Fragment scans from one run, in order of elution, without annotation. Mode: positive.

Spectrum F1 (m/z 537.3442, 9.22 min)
pic 537.3434 / 100
pic 365.1130 / 2
pic 312.3058 / 7
pic 311.3003 / 18

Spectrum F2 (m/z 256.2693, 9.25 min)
pic 256.2687 / 100
pic 239.2570 / 3
pic 238.2575 / 22
pic 168.1811 / 3
pic 140.1461 / 2
pic 112.1147 / 2
pic 98.1013 / 6
pic 97.1050 / 8
pic 84.0847 / 22
pic 83.0857 / 4
pic 70.0684 / 7
pic 69.0746 / 3

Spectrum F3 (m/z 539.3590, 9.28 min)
pic 539.3608 / 100
pic 536.3387 / 4
pic 365.1131 / 4
pic 312.3026 / 5
pic 311.3027 / 25

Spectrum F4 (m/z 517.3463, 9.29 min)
pic 517.3458 / 100
pic 312.3042 / 7
pic 311.2996 / 15

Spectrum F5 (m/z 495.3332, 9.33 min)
pic 495.3334 / 100
pic 365.1143 / 38

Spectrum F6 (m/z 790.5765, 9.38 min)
pic 788.5352 / 4
pic 787.6208 / 11
pic 787.5302 / 5
pic 607.5699 / 8
pic 606.5657 / 36
pic 605.5634 / 100
pic 604.5518 / 5
pic 603.5482 / 11
pic 365.1159 / 3
pic 352.2922 / 5
pic 341.3129 / 7
pic 339.2986 / 7
pic 267.2773 / 5
pic 265.2574 / 6
pic 247.2465 / 3
pic 185.0798 / 11
pic 184.0770 / 87

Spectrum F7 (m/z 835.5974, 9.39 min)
pic 835.5941 / 100
pic 747.4910 / 2
pic 365.1083 / 3
pic 312.3044 / 2
pic 311.3006 / 2
pic 309.2882 / 3
pic 208.0025 / 2

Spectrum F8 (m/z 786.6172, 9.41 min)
pic 786.6134 / 13
pic 606.5638 / 10
pic 605.5651 / 37
pic 605.4900 / 3
pic 603.5486 / 6
pic 312.3068 / 4
pic 311.3013 / 26
pic 185.0793 / 5
pic 184.0772 / 100
pic 133.0905 / 3

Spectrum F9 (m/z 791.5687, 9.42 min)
pic 791.5649 / 77
pic 788.5345 / 3
pic 608.5758 / 3
pic 607.5682 / 9
pic 606.5672 / 34
pic 605.5637 / 100
pic 605.4630 / 4
pic 604.5576 / 5
pic 603.5515 / 10
pic 365.1130 / 5
pic 352.2922 / 7
pic 341.3075 / 5
pic 267.2731 / 8
pic 184.0780 / 30

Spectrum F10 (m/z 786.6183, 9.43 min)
pic 786.6205 / 8
pic 606.5674 / 10
pic 605.5633 / 32
pic 603.5472 / 4
pic 341.3102 / 4
pic 311.3025 / 7
pic 185.0826 / 5
pic 184.0776 / 100

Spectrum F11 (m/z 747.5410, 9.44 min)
pic 747.5372 / 100
pic 745.6268 / 2
pic 744.6402 / 5
pic 744.5142 / 3
pic 606.5682 / 7
pic 605.5650 / 26
pic 604.5519 / 4
pic 603.5496 / 7
pic 574.4968 / 3
pic 573.4982 / 6
pic 423.3166 / 4
pic 365.1149 / 5
pic 311.2995 / 4
pic 265.2639 / 3
pic 185.0802 / 5
pic 184.0774 / 76
pic 135.1210 / 3

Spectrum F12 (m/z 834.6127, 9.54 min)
pic 817.5964 / 7
pic 816.6019 / 18
pic 494.4929 / 6
pic 493.4909 / 36
pic 492.4876 / 83
pic 476.4962 / 4
pic 475.4796 / 6
pic 474.4759 / 20
pic 463.4825 / 4
pic 462.4787 / 7
pic 423.3206 / 4
pic 282.2824 / 5
pic 265.2769 / 7
pic 264.2732 / 28
pic 254.2539 / 16
pic 237.2455 / 16
pic 236.2426 / 100
pic 224.2421 / 8

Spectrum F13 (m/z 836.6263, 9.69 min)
pic 514.5217 / 6
pic 513.5154 / 30
pic 512.5137 / 83
pic 496.5095 / 7
pic 495.5068 / 35
pic 494.5020 / 100
pic 476.4903 / 6
pic 274.2784 / 9
pic 257.2696 / 4
pic 256.2677 / 28
pic 238.2569 / 9
pic 184.0763 / 4

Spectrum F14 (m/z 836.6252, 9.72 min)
pic 836.6295 / 10
pic 834.5400 / 4
pic 833.5738 / 5
pic 747.5072 / 8
pic 655.5793 / 4
pic 653.5647 / 4
pic 514.5195 / 6
pic 513.5178 / 27
pic 512.5117 / 73
pic 496.5077 / 6
pic 495.5061 / 22
pic 494.5035 / 100
pic 365.1188 / 7
pic 365.0931 / 7
pic 342.7798 / 4
pic 284.3004 / 7
pic 274.2777 / 9
pic 257.2693 / 5
pic 256.2673 / 24
pic 238.2677 / 6
pic 208.0001 / 4
pic 184.0764 / 7

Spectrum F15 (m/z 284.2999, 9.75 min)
pic 284.2992 / 100
pic 266.2884 / 15
pic 228.8969 / 4
pic 220.8721 / 4
pic 210.8890 / 3
pic 202.0621 / 4
pic 201.0581 / 5
pic 115.9687 / 4
pic 97.1054 / 3

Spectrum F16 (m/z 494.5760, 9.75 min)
pic 494.5751 / 100

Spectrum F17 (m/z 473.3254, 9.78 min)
pic 418.2668 / 5
pic 417.2628 / 23
pic 363.2063 / 4
pic 362.2030 / 26
pic 361.1992 / 100
pic 306.1393 / 7
pic 305.1358 / 52
pic 250.0757 / 4
pic 249.0715 / 19

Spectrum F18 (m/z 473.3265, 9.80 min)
pic 418.2757 / 5
pic 417.2668 / 25
pic 362.2024 / 24
pic 361.1987 / 100
pic 306.1360 / 11
pic 305.1372 / 59
pic 249.0717 / 16

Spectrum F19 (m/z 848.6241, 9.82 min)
pic 832.6282 / 4
pic 831.6217 / 10
pic 830.6121 / 13
pic 668.5612 / 3
pic 508.5089 / 5
pic 507.5045 / 31
pic 506.5028 / 100
pic 490.5038 / 5
pic 489.4973 / 5
pic 488.4920 / 14
pic 476.4866 / 6
pic 365.1114 / 3
pic 269.2701 / 4
pic 268.2682 / 17
pic 264.2734 / 10
pic 251.2607 / 21
pic 250.2572 / 98
pic 238.2571 / 8
pic 236.2406 / 5
pic 184.0785 / 6

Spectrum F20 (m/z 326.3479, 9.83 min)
pic 326.3471 / 40
pic 324.3334 / 8
pic 285.3030 / 25
pic 284.2994 / 100
pic 284.2430 / 5
pic 264.2740 / 5
pic 238.8855 / 5
pic 236.2437 / 14
pic 233.9050 / 8
pic 184.0779 / 21

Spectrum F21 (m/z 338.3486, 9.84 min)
pic 264.2756 / 13
pic 237.2465 / 9
pic 236.2424 / 52
pic 185.0809 / 9
pic 184.0760 / 100
pic 125.0020 / 18
pic 95.0859 / 4
pic 86.0985 / 6

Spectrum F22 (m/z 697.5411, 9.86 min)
pic 697.5381 / 58
pic 695.5406 / 13
pic 694.5414 / 12
pic 640.4665 / 8
pic 639.4659 / 39
pic 638.4644 / 97
pic 515.4689 / 39
pic 514.4707 / 100
pic 492.4883 / 7
pic 365.1118 / 18
pic 280.2649 / 4
pic 184.0778 / 24
pic 146.9862 / 25
pic 86.0994 / 7

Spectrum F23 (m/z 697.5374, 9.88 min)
pic 697.5363 / 27
pic 695.5387 / 50
pic 694.5364 / 100
pic 640.4675 / 3
pic 639.4702 / 21
pic 638.4626 / 48
pic 515.4741 / 26
pic 514.4702 / 71
pic 492.4846 / 4
pic 474.4787 / 4
pic 365.1115 / 6
pic 184.0765 / 14
pic 146.9844 / 14

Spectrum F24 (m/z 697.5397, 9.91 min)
pic 697.5378 / 43
pic 695.5374 / 48
pic 694.5345 / 100
pic 640.4729 / 9
pic 639.4673 / 35
pic 638.4618 / 80
pic 516.4713 / 11
pic 515.4708 / 42
pic 514.4688 / 95
pic 514.4022 / 4
pic 492.4851 / 9
pic 474.4756 / 4
pic 365.1078 / 6
pic 360.2695 / 5
pic 359.2625 / 5
pic 184.0779 / 23
pic 161.1332 / 4
pic 146.9840 / 27
pic 86.0997 / 4

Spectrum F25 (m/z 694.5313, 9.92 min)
pic 694.5369 / 82
pic 639.4639 / 33
pic 638.4624 / 100
pic 515.4692 / 26
pic 514.4698 / 100
pic 511.4914 / 6
pic 492.4982 / 5
pic 365.1123 / 22
pic 359.2644 / 16
pic 336.2398 / 5
pic 203.0562 / 7
pic 184.0773 / 19
pic 146.9829 / 29
pic 86.0994 / 9

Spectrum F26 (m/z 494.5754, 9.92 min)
pic 494.5749 / 100
pic 236.2407 / 4

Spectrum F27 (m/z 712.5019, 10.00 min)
pic 573.4810 / 8
pic 572.4880 / 28
pic 571.4800 / 100
pic 451.3485 / 4
pic 439.3826 / 4
pic 365.1139 / 4
pic 311.2632 / 4
pic 274.1004 / 6
pic 237.2249 / 7
pic 184.0768 / 12
pic 121.1032 / 7
pic 95.0903 / 4
pic 93.0735 / 4

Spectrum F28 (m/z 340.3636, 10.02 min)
pic 340.3630 / 100
pic 338.3464 / 4
pic 264.2751 / 3
pic 236.2409 / 12
pic 184.0757 / 21
pic 125.0036 / 6
pic 88.0790 / 14

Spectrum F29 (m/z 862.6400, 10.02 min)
pic 846.6350 / 3
pic 845.6330 / 7
pic 844.6269 / 16
pic 605.5599 / 6
pic 522.5253 / 5
pic 521.5210 / 31
pic 520.5183 / 81
pic 504.5191 / 4
pic 503.5116 / 5
pic 502.5082 / 16
pic 490.5035 / 5
pic 283.2875 / 3
pic 282.2846 / 16
pic 265.2760 / 20
pic 264.2730 / 100
pic 256.2678 / 3
pic 252.2729 / 10

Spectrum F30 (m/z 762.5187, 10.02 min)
pic 760.6004 / 9
pic 623.5017 / 3
pic 622.4999 / 13
pic 621.4964 / 35
pic 618.5242 / 4
pic 601.5312 / 6
pic 338.2800 / 4
pic 337.2790 / 11
pic 185.0778 / 5
pic 184.0762 / 100
pic 95.0873 / 3

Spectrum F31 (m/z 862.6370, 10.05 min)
pic 846.6392 / 4
pic 845.6307 / 10
pic 844.6277 / 19
pic 606.5668 / 6
pic 605.5607 / 25
pic 522.5287 / 7
pic 521.5197 / 38
pic 520.5166 / 90
pic 504.5220 / 4
pic 503.5141 / 7
pic 502.5085 / 16
pic 490.5011 / 7
pic 283.2877 / 3
pic 282.2839 / 17
pic 265.2764 / 22
pic 264.2726 / 100
pic 253.2764 / 4
pic 252.2697 / 8

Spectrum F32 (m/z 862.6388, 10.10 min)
pic 845.6302 / 6
pic 844.6268 / 12
pic 522.5235 / 5
pic 521.5203 / 25
pic 520.5168 / 69
pic 504.5178 / 3
pic 503.5082 / 5
pic 502.5061 / 14
pic 490.5066 / 4
pic 283.2866 / 3
pic 282.2833 / 17
pic 265.2759 / 18
pic 264.2726 / 100
pic 252.2721 / 9
pic 236.2414 / 4

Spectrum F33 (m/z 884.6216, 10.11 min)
pic 884.6206 / 100
pic 744.6302 / 1
pic 743.6293 / 1
pic 718.6012 / 1
pic 717.6115 / 2
pic 606.5557 / 1
pic 605.5687 / 1
pic 365.1083 / 2
pic 305.9887 / 1
pic 283.0232 / 3

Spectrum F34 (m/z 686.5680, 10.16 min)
pic 684.4814 / 4
pic 669.5568 / 4
pic 668.5566 / 12
pic 517.3568 / 3
pic 507.5081 / 7
pic 506.5014 / 22
pic 490.5095 / 4
pic 488.4899 / 7
pic 476.4896 / 3
pic 269.2701 / 4
pic 268.2675 / 14
pic 264.2729 / 9
pic 251.2594 / 17
pic 250.2565 / 100
pic 238.2562 / 11
pic 184.0771 / 8

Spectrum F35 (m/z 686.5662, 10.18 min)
pic 684.9848 / 3
pic 684.4771 / 5
pic 668.5590 / 6
pic 507.5055 / 6
pic 506.5021 / 13
pic 489.4948 / 3
pic 488.4872 / 6
pic 268.2677 / 14
pic 264.2712 / 10
pic 252.2686 / 5
pic 251.2581 / 19
pic 250.2566 / 100
pic 238.2567 / 12
pic 184.0762 / 5

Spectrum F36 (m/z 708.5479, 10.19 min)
pic 708.5505 / 100
pic 706.9926 / 19
pic 706.5475 / 8
pic 706.4932 / 18
pic 571.4802 / 27
pic 366.1098 / 6
pic 365.1099 / 54
pic 341.3118 / 6
pic 203.0565 / 7
pic 184.0764 / 20

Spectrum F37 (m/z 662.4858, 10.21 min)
pic 523.4731 / 6
pic 522.4689 / 43
pic 521.4642 / 100
pic 339.2887 / 4
pic 308.3003 / 4
pic 265.2572 / 7
pic 226.2200 / 6
pic 184.0760 / 43
pic 183.1746 / 6

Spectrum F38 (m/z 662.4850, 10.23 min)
pic 523.4721 / 8
pic 522.4684 / 37
pic 521.4641 / 100
pic 265.2573 / 5
pic 226.2174 / 3
pic 184.0764 / 25
pic 183.1769 / 9
pic 95.0889 / 4

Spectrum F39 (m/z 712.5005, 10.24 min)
pic 573.4845 / 10
pic 572.4841 / 44
pic 571.4793 / 100
pic 365.1062 / 3
pic 361.2741 / 4
pic 330.2838 / 5
pic 286.2512 / 5
pic 285.2460 / 33
pic 264.2736 / 5
pic 211.2092 / 7
pic 203.1798 / 5
pic 184.0777 / 4

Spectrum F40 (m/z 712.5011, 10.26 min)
pic 698.5651 / 4
pic 573.4903 / 10
pic 572.4836 / 61
pic 571.4805 / 100
pic 536.5111 / 9
pic 518.4980 / 12
pic 506.5040 / 3
pic 361.2760 / 4
pic 339.2513 / 4
pic 330.2813 / 5
pic 286.2474 / 9
pic 285.2469 / 36
pic 282.2837 / 7
pic 269.2279 / 5
pic 264.2722 / 40
pic 253.2683 / 4
pic 252.2726 / 8
pic 236.2425 / 10
pic 212.2132 / 4
pic 211.2079 / 13
pic 203.1810 / 10
pic 157.1027 / 5
pic 133.1043 / 4
pic 121.1044 / 4
pic 119.0880 / 4
pic 109.1011 / 5
pic 95.0862 / 5
pic 81.0735 / 4

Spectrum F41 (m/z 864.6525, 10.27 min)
pic 605.5588 / 7
pic 542.5507 / 6
pic 541.5469 / 39
pic 540.5429 / 92
pic 524.5401 / 7
pic 523.5355 / 38
pic 522.5333 / 100
pic 504.5205 / 5
pic 302.3090 / 10
pic 285.3018 / 4
pic 284.2992 / 20
pic 266.2895 / 4
pic 256.2686 / 10

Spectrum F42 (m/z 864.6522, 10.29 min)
pic 606.5580 / 4
pic 605.5602 / 9
pic 542.5497 / 6
pic 541.5466 / 33
pic 540.5430 / 87
pic 524.5383 / 8
pic 523.5345 / 41
pic 522.5323 / 100
pic 504.5208 / 6
pic 365.1105 / 3
pic 302.3097 / 11
pic 285.3021 / 5
pic 284.2989 / 21
pic 266.2880 / 6
pic 256.2680 / 13

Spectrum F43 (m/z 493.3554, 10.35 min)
pic 493.3554 / 100
pic 365.1079 / 29
pic 355.2852 / 21
pic 271.1964 / 24

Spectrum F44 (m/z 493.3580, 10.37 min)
pic 493.3562 / 100
pic 405.3043 / 10
pic 384.3256 / 8
pic 383.3208 / 27
pic 327.2599 / 16
pic 321.2043 / 5
pic 299.2253 / 13
pic 293.1751 / 8
pic 272.1959 / 5
pic 271.1903 / 12
pic 183.1740 / 6
pic 155.1443 / 5
pic 127.1150 / 6
pic 109.1033 / 4

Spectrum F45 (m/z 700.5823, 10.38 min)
pic 683.5710 / 5
pic 682.5697 / 10
pic 521.5212 / 7
pic 520.5170 / 18
pic 502.5048 / 7
pic 490.5041 / 3
pic 282.2827 / 13
pic 265.2762 / 21
pic 264.2726 / 100
pic 252.2717 / 10
pic 184.0759 / 41

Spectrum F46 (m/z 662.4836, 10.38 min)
pic 522.4694 / 29
pic 521.4617 / 63
pic 521.3928 / 4
pic 495.3632 / 7
pic 494.3589 / 28
pic 493.3556 / 100
pic 405.3000 / 5
pic 383.3250 / 7
pic 338.2830 / 4
pic 327.2517 / 4
pic 299.2285 / 3
pic 293.1769 / 4
pic 271.1955 / 4
pic 265.2581 / 4
pic 226.2094 / 3
pic 195.0883 / 4
pic 184.0767 / 22
pic 183.1773 / 7
pic 155.1438 / 3
pic 109.1031 / 4

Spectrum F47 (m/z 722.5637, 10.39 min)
pic 722.5623 / 100
pic 664.4563 / 3
pic 586.5034 / 3
pic 585.4893 / 3
pic 540.4777 / 2
pic 494.3573 / 2
pic 493.3558 / 8
pic 479.3744 / 2
pic 439.3826 / 2
pic 184.0771 / 19

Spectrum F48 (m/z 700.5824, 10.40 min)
pic 683.5731 / 4
pic 682.5716 / 9
pic 559.4837 / 3
pic 521.5181 / 8
pic 520.5172 / 18
pic 504.5229 / 3
pic 502.5000 / 6
pic 365.1109 / 6
pic 282.2842 / 15
pic 265.2756 / 18
pic 264.2719 / 100
pic 253.2750 / 3
pic 252.2721 / 12
pic 185.0778 / 5
pic 184.0760 / 87

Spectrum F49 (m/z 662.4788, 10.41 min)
pic 523.4787 / 3
pic 522.4650 / 18
pic 521.4645 / 62
pic 495.3668 / 10
pic 494.3628 / 25
pic 493.3562 / 100
pic 383.3201 / 10
pic 377.2726 / 4
pic 355.2883 / 8
pic 265.1417 / 6
pic 243.1579 / 6
pic 195.0923 / 5
pic 184.0757 / 20

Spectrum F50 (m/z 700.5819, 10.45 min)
pic 683.5735 / 4
pic 682.5717 / 8
pic 521.5187 / 6
pic 520.5155 / 16
pic 502.5047 / 6
pic 283.2859 / 3
pic 282.2827 / 15
pic 265.2749 / 20
pic 264.2719 / 100
pic 252.2724 / 10
pic 236.2406 / 3
pic 184.0760 / 6

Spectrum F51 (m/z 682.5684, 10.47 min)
pic 679.1136 / 5
pic 547.4777 / 29
pic 521.5230 / 5
pic 520.5083 / 4
pic 519.3758 / 13
pic 504.5159 / 7
pic 502.5062 / 11
pic 335.2623 / 17
pic 331.1932 / 7
pic 282.2848 / 10
pic 265.2781 / 14
pic 264.2716 / 100
pic 263.2396 / 4
pic 252.2708 / 12
pic 211.2059 / 4

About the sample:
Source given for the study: food fermentation metagenome
Mass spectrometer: maXis
Preparation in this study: Standard ethanol extraction; C18 reversed-phase UHPLC, Bruker maXis Impact, positive polarity data-dependent LC-MS/MS.
This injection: extract: ethanol; method: maXis Impact, C18 RP-UHPLC, positive mode LC-MS/MS
Project: GFOP - Food - Plate4 fermented
